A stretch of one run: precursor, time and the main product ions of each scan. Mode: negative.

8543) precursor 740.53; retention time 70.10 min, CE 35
m/e,RelativeIntensity
277.27,103
279.17,823
280.42,183
281.21,999
282.18,120
476.13,124
478.17,98
479.24,39
697.41,96

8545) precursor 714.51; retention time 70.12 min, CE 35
m/e,RelativeIntensity
255.21,282
256.34,43
271.14,35
279.16,999
280.28,119
452.22,136
532.33,206
533.33,85
550.42,118
551.48,71

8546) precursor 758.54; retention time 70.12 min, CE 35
m/e,RelativeIntensity
295.32,56
427.22,66
712.31,999
713.36,39

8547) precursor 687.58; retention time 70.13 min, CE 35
m/e,RelativeIntensity
641.53,999
642.65,50

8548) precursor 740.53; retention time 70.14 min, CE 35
m/e,RelativeIntensity
277.34,92
279.30,784
280.41,109
281.19,999
282.18,111
476.19,144
478.19,127
479.21,59
697.31,95
720.87,40

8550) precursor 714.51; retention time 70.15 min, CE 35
m/e,RelativeIntensity
255.22,260
256.27,50
279.21,999
280.17,169
452.16,203
458.44,31
459.27,60
460.24,58
476.30,41
532.41,203
533.49,132
550.39,113
551.41,56

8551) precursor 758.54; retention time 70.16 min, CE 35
m/e,RelativeIntensity
295.24,31
427.32,49
712.30,999

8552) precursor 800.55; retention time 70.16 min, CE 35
m/e,RelativeIntensity
730.40,31
740.31,999
741.34,74

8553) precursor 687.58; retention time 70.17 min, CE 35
m/e,RelativeIntensity
641.47,999
642.48,45

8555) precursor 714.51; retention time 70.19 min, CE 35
m/e,RelativeIntensity
255.22,298
256.26,46
279.15,999
280.28,157
452.22,149
459.31,53
460.17,47
532.34,225
533.35,130
534.40,38
550.40,111
551.51,66

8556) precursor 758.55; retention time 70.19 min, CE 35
m/e,RelativeIntensity
295.22,53
427.29,50
712.34,999
713.31,51

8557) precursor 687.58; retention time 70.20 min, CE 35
m/e,RelativeIntensity
641.51,999
642.41,35

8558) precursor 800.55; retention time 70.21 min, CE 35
m/e,RelativeIntensity
730.29,37
740.28,999
741.36,86

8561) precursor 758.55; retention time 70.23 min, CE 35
m/e,RelativeIntensity
295.30,42
427.29,45
712.30,999
713.35,50

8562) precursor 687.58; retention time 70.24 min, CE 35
m/e,RelativeIntensity
641.52,999
642.59,42

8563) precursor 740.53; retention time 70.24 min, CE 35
m/e,RelativeIntensity
277.12,111
279.14,841
280.15,168
281.20,999
282.35,148
476.20,120
477.30,32
478.23,93
504.30,32
694.09,31
697.57,70

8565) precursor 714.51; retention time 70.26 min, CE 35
m/e,RelativeIntensity
255.25,268
279.16,999
280.16,160
452.11,150
453.24,54
459.22,66
532.38,254
533.41,121
550.40,91
551.47,68

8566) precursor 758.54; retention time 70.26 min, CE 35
m/e,RelativeIntensity
295.19,67
427.35,59
712.29,999
713.48,49

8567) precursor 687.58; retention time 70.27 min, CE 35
m/e,RelativeIntensity
641.51,999
642.54,40

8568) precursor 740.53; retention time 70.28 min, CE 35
m/e,RelativeIntensity
277.14,99
279.14,867
280.39,256
281.20,999
282.32,133
283.25,34
476.15,177
477.24,35
478.18,112
479.21,44
480.12,38
671.20,35
693.39,46
697.61,112

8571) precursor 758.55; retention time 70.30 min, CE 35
m/e,RelativeIntensity
295.32,37
427.30,37
712.28,999
713.42,50

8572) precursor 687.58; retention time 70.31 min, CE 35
m/e,RelativeIntensity
641.48,999
642.50,37

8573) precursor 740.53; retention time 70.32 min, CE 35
m/e,RelativeIntensity
277.20,90
279.25,778
280.21,97
281.21,999
282.31,188
283.18,37
476.13,176
478.27,107
503.91,34
697.42,97

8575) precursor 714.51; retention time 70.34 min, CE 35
m/e,RelativeIntensity
255.16,239
279.15,999
280.32,132
452.16,142
459.15,39
460.18,47
532.35,185
533.38,122
550.39,78
551.46,42

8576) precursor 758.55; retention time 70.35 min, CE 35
m/e,RelativeIntensity
295.27,32
427.31,56
712.29,999
713.32,45

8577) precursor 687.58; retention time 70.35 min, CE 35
m/e,RelativeIntensity
641.49,999
642.48,65

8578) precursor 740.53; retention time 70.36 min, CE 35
m/e,RelativeIntensity
277.26,119
278.57,56
279.20,773
280.26,148
281.21,999
282.32,147
283.35,37
476.20,117
477.19,30
478.24,143
672.45,33
693.31,39
697.56,61

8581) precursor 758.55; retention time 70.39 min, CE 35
m/e,RelativeIntensity
295.31,38
427.27,42
712.29,999
713.50,48

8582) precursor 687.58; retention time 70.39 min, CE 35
m/e,RelativeIntensity
641.52,999
642.43,44

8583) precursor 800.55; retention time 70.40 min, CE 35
m/e,RelativeIntensity
738.30,30
740.34,999
741.34,118

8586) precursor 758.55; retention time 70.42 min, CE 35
m/e,RelativeIntensity
427.28,52
712.30,999
713.40,54

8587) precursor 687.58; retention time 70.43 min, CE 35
m/e,RelativeIntensity
641.48,999
642.50,41

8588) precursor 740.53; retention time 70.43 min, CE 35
m/e,RelativeIntensity
277.32,125
279.19,846
280.43,214
281.18,999
282.13,145
476.09,106
477.25,35
478.19,130
480.36,31
670.32,41
671.25,32
693.27,32
697.54,102

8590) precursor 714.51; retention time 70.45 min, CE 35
m/e,RelativeIntensity
255.22,259
256.29,58
279.18,999
280.26,155
452.22,170
459.32,90
460.14,36
476.09,42
532.32,268
533.29,150
550.37,106
551.45,51

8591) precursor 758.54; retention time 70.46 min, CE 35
m/e,RelativeIntensity
295.33,43
427.33,65
712.33,999
713.41,74

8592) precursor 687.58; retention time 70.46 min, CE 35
m/e,RelativeIntensity
641.52,999
642.54,43

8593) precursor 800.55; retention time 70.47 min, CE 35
m/e,RelativeIntensity
730.35,35
738.36,34
740.33,999
741.41,116

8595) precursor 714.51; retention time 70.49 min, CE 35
m/e,RelativeIntensity
255.21,260
279.19,999
280.31,136
452.30,171
453.14,56
459.28,70
532.33,222
533.39,95
550.34,139
551.51,75

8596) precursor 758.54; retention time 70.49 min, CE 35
m/e,RelativeIntensity
295.35,30
427.31,60
712.29,999
713.29,35

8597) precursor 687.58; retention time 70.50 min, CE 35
m/e,RelativeIntensity
641.50,999
642.55,57

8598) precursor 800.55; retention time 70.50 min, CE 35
m/e,RelativeIntensity
740.30,999
741.39,67

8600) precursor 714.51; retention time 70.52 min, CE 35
m/e,RelativeIntensity
255.23,266
279.16,999
280.18,134
452.24,132
459.20,67
460.28,43
461.08,31
532.39,197
533.48,106
550.37,80
551.47,51

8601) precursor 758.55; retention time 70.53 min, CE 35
m/e,RelativeIntensity
295.28,37
427.23,36
712.28,999
713.34,43

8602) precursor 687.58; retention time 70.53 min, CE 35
m/e,RelativeIntensity
641.51,999
642.50,48

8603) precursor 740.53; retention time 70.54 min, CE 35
m/e,RelativeIntensity
277.21,144
278.56,36
279.30,984
280.50,215
281.33,999
282.22,200
460.23,50
476.31,109
477.46,72
478.20,105
672.93,40
697.55,98

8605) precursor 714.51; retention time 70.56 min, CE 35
m/e,RelativeIntensity
255.31,320
256.31,55
271.13,37
279.22,999
280.21,144
452.09,163
453.24,31
459.26,81
532.35,205
533.46,132
550.36,126
551.50,51

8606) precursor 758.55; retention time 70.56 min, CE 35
m/e,RelativeIntensity
295.34,30
427.35,62
712.28,999
713.31,51

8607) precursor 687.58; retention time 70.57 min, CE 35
m/e,RelativeIntensity
641.50,999
642.53,47

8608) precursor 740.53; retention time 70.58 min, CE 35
m/e,RelativeIntensity
277.22,107
279.23,796
280.14,152
281.19,999
282.14,163
476.25,185
477.55,59
478.34,105
480.37,34
692.35,31
697.62,135

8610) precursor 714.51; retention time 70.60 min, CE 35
m/e,RelativeIntensity
255.30,290
256.29,36
279.21,999
280.21,158
452.21,150
453.13,30
459.24,88
460.20,42
532.39,220
533.34,124
534.34,33
550.39,123
551.55,63

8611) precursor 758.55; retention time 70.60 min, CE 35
m/e,RelativeIntensity
295.29,42
427.31,52
712.36,999
713.40,43

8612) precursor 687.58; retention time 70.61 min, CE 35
m/e,RelativeIntensity
641.55,999
642.58,43

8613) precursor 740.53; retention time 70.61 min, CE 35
m/e,RelativeIntensity
255.11,40
277.22,110
279.13,923
280.14,135
281.19,999
282.32,234
476.10,173
477.22,31
478.20,195
670.67,31
697.47,87

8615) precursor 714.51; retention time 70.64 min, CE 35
m/e,RelativeIntensity
255.22,290
279.19,999
280.29,178
452.30,149
453.25,36
459.31,69
460.31,33
532.36,204
533.60,120
534.52,30
550.36,100
551.37,43

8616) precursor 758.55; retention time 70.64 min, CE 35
m/e,RelativeIntensity
427.34,46
712.28,999
713.46,51

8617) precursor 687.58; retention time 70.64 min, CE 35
m/e,RelativeIntensity
641.46,999
642.51,41

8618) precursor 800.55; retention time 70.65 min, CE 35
m/e,RelativeIntensity
738.32,33
740.26,999
741.30,86

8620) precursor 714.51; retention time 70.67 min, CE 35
m/e,RelativeIntensity
255.29,275
279.15,999
280.27,131
452.27,146
459.16,53
460.04,41
461.16,31
532.36,183
533.48,79
550.32,82

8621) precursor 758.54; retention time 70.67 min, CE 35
m/e,RelativeIntensity
295.23,35
427.28,51
712.33,999
713.32,61

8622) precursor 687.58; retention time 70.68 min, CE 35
m/e,RelativeIntensity
641.49,999
642.40,32

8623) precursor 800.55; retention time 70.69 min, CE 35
m/e,RelativeIntensity
730.42,33
740.32,999
741.42,118

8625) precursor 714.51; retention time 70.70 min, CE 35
m/e,RelativeIntensity
255.36,245
256.35,33
279.24,999
280.25,145
452.17,115
459.27,55
460.28,32
532.37,199
533.49,101
550.35,79
551.46,58

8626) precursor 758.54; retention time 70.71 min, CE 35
m/e,RelativeIntensity
295.21,73
426.22,38
427.30,91
712.35,999
713.51,82
